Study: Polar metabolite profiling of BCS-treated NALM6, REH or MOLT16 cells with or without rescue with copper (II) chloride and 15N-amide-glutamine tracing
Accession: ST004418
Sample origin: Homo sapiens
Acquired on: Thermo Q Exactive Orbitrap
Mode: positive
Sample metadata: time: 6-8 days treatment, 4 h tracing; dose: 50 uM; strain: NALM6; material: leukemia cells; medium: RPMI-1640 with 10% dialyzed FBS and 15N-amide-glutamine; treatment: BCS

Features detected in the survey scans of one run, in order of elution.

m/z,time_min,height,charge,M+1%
267.021,12.36,5.9e4,-,-
400.968,12.39,2.5e5,-,-
702.977,12.39,1.7e5,-,-
400.940,12.39,6.7e4,-,-
617.819,12.39,6.4e4,2,91
406.947,12.39,5.9e4,-,-
448.947,12.39,5.9e4,-,-
363.066,12.41,8.0e5,1,14
384.966,12.41,3.3e5,-,-
606.084,12.41,1.9e5,1,39
396.075,12.41,1.4e5,-,-
426.965,12.41,1.3e5,-,-
403.998,12.41,6.8e4,-,-
362.082,12.44,1.6e5,-,-
529.082,12.44,6.2e4,-,-
617.944,12.52,1.1e5,-,-
507.055,12.52,7.4e4,-,-
353.002,12.54,9.5e4,-,-
289.015,12.54,6.3e4,-,-
483.991,12.59,3.0e5,1,43
505.960,12.59,2.0e5,-,-
271.005,12.59,1.2e5,-,-
507.957,12.59,1.0e5,1,27
342.041,12.59,1.0e5,-,-
286.979,12.59,7.6e4,-,-
466.074,12.59,7.2e4,-,-
351.149,12.62,1.7e5,-,-
335.071,12.62,7.9e4,-,-
400.087,12.64,1.6e5,-,-
266.050,12.64,1.4e5,-,-
159.040,12.64,1.4e5,-,-
506.959,12.64,1.3e5,-,-
245.076,12.64,1.1e5,-,-
136.039,12.64,1.1e5,-,-
228.098,12.64,8.7e4,-,-
249.023,12.64,8.7e4,-,-
370.076,12.64,7.3e4,-,-
633.158,12.67,7.3e5,1,36
307.089,12.67,3.8e5,-,-
361.038,12.67,3.5e5,-,-
189.160,12.67,3.5e5,-,-
378.065,12.67,1.9e5,-,-
289.066,12.67,1.9e5,-,-
285.155,12.67,1.5e5,-,-
350.056,12.67,1.5e5,-,-
611.175,12.67,1.0e5,-,-
88.039,12.67,8.6e4,-,-
185.056,12.67,8.1e4,-,-
618.195,12.67,7.5e4,-,-
292.988,12.67,6.7e4,-,-
398.994,12.67,6.2e4,-,-
507.110,12.67,6.1e4,-,-
485.172,12.67,6.0e4,-,-
329.070,12.69,2.9e5,-,-
383.021,12.69,2.8e5,1,16
248.039,12.69,2.5e5,-,-
288.082,12.69,1.9e5,-,-
392.081,12.69,8.6e4,-,-
302.242,12.69,8.0e4,-,-
346.045,12.69,7.7e4,-,-
364.145,12.69,7.3e4,-,-
359.057,12.72,2.7e5,-,-
304.022,12.72,1.6e5,-,-
320.000,12.72,1.1e5,-,-
706.078,12.72,9.4e4,-,-
706.365,12.72,9.1e4,-,-
403.059,12.72,8.9e4,-,-
618.445,12.72,5.9e4,-,-
284.991,12.74,1.6e5,-,-
705.935,12.74,7.3e4,-,-
618.320,12.74,6.5e4,-,-
424.101,12.77,5.6e5,1,16
402.086,12.77,2.3e5,-,-
345.050,12.77,1.7e5,-,-
618.070,12.77,1.3e5,-,-
706.221,12.77,1.2e5,-,-
321.044,12.77,1.2e5,-,-
828.087,12.77,1.1e5,-,-
343.026,12.77,8.3e4,-,-
828.421,12.77,6.5e4,-,-
243.964,12.79,8.1e5,1,7
407.042,12.79,2.1e5,-,-
464.940,12.79,1.5e5,-,-
259.938,12.79,9.4e4,-,-
483.972,12.79,9.3e4,-,-
480.098,12.82,3.3e5,1,20
485.053,12.82,1.8e5,1,21
463.071,12.82,1.2e5,-,-
362.036,12.82,7.2e4,-,-
333.092,12.84,2.3e5,1,15
369.248,12.87,1.5e5,-,-
70.065,12.87,6.2e4,-,-
115.087,12.89,3.0e5,-,-
397.087,12.89,7.9e4,-,-
453.954,12.89,6.9e4,-,-
334.076,12.92,4.3e5,1,11
511.092,12.97,7.0e4,-,-
446.094,13.04,1.4e5,-,-
184.944,13.04,1.2e5,-,-
536.007,13.04,1.0e5,-,-
180.972,13.07,1.1e5,-,-
223.020,13.07,6.8e4,-,-
162.962,13.10,2.8e5,-,-
253.103,13.10,2.8e5,1,13
321.964,13.10,6.5e4,-,-
339.054,13.12,1.0e5,-,-
988.585,13.12,7.4e4,-,-
421.107,13.17,6.3e4,-,-
548.959,13.20,1.3e5,1,32
386.071,13.20,1.1e5,-,-
171.029,13.20,6.8e4,-,-
358.075,13.20,5.8e4,-,-
380.081,13.22,6.8e5,1,15
545.966,13.22,6.3e5,1,39
345.043,13.22,4.7e5,1,15
586.993,13.22,3.4e5,1,38
526.989,13.22,3.1e5,1,13
562.992,13.22,1.6e5,-,-
567.944,13.22,1.5e5,-,-
152.057,13.22,1.2e5,-,-
589.984,13.22,7.7e4,-,-
385.059,13.22,7.5e4,-,-
327.033,13.22,7.1e4,-,-
566.966,13.22,5.8e4,-,-
401.010,13.25,3.9e5,1,16
563.975,13.25,2.2e5,1,38
407.018,13.25,1.3e5,-,-
317.049,13.25,9.7e4,-,-
988.525,13.25,8.8e4,-,-
243.157,13.25,8.3e4,-,-
605.004,13.27,7.6e4,-,-
347.071,13.30,6.2e5,1,13
377.117,13.30,1.2e5,-,-
399.099,13.30,7.0e4,-,-
368.080,13.32,8.6e4,-,-
568.946,13.32,5.9e4,-,-
161.129,13.35,2.4e5,-,-
369.052,13.35,1.7e5,-,-
513.120,13.35,6.9e4,-,-
518.075,13.35,6.0e4,-,-
520.105,13.38,1.3e5,-,-
144.102,13.38,1.2e5,-,-
988.763,13.40,8.2e4,-,-
390.957,13.40,7.5e4,-,-
373.036,13.40,6.5e4,-,-
457.074,13.45,2.0e5,1,13
366.065,13.48,7.5e5,1,14
371.020,13.48,4.4e5,1,15
331.028,13.48,1.4e5,-,-
393.003,13.50,1.2e5,-,-
348.054,13.55,1.2e5,-,-
255.097,13.61,1.3e5,-,-
621.189,13.63,1.0e5,-,-
710.074,13.71,1.7e5,-,-
621.565,13.71,8.5e4,-,-
474.085,13.73,1.2e5,-,-
172.982,13.73,9.0e4,-,-
234.982,13.76,2.1e5,-,-
827.920,13.78,6.2e4,-,-
256.964,13.78,5.8e4,-,-
710.360,13.84,9.9e4,-,-
157.170,13.84,8.5e4,-,-
347.071,13.89,2.6e5,1,14
621.315,13.89,1.2e5,-,-
993.503,13.89,9.9e4,-,-
369.052,13.89,7.5e4,-,-
709.931,13.91,1.8e5,-,-
714.639,13.91,7.9e4,-,-
714.890,13.94,7.9e4,-,-
407.053,13.94,6.2e4,-,-
828.588,13.94,6.0e4,-,-
360.031,13.96,6.3e5,1,16
367.133,13.96,5.4e5,1,14
304.065,13.96,5.4e5,1,13
366.039,13.96,5.0e5,1,12
246.181,13.96,3.8e5,1,13
665.127,13.96,3.0e5,1,25
194.045,13.96,1.9e5,-,-
388.021,13.96,1.6e5,-,-
286.055,13.96,1.5e5,-,-
212.056,13.96,1.3e5,-,-
258.060,13.96,9.2e4,-,-
382.013,13.96,8.0e4,-,-
385.071,13.96,7.2e4,-,-
276.070,13.99,1.9e5,-,-
476.196,13.99,7.8e4,-,-
714.806,13.99,6.5e4,-,-
468.181,13.99,6.2e4,-,-
621.691,13.99,5.9e4,-,-
129.102,14.01,1.7e5,-,-
84.081,14.01,1.3e5,-,-
157.134,14.01,6.1e4,-,-
154.130,14.04,7.6e4,-,-
154.124,14.06,1.9e5,-,-
709.788,14.06,1.3e5,-,-
137.117,14.06,1.2e5,-,-
90.095,14.06,1.2e5,-,-
136.100,14.06,1.0e5,-,-
443.094,14.06,8.2e4,-,-
199.091,14.09,1.6e5,-,-
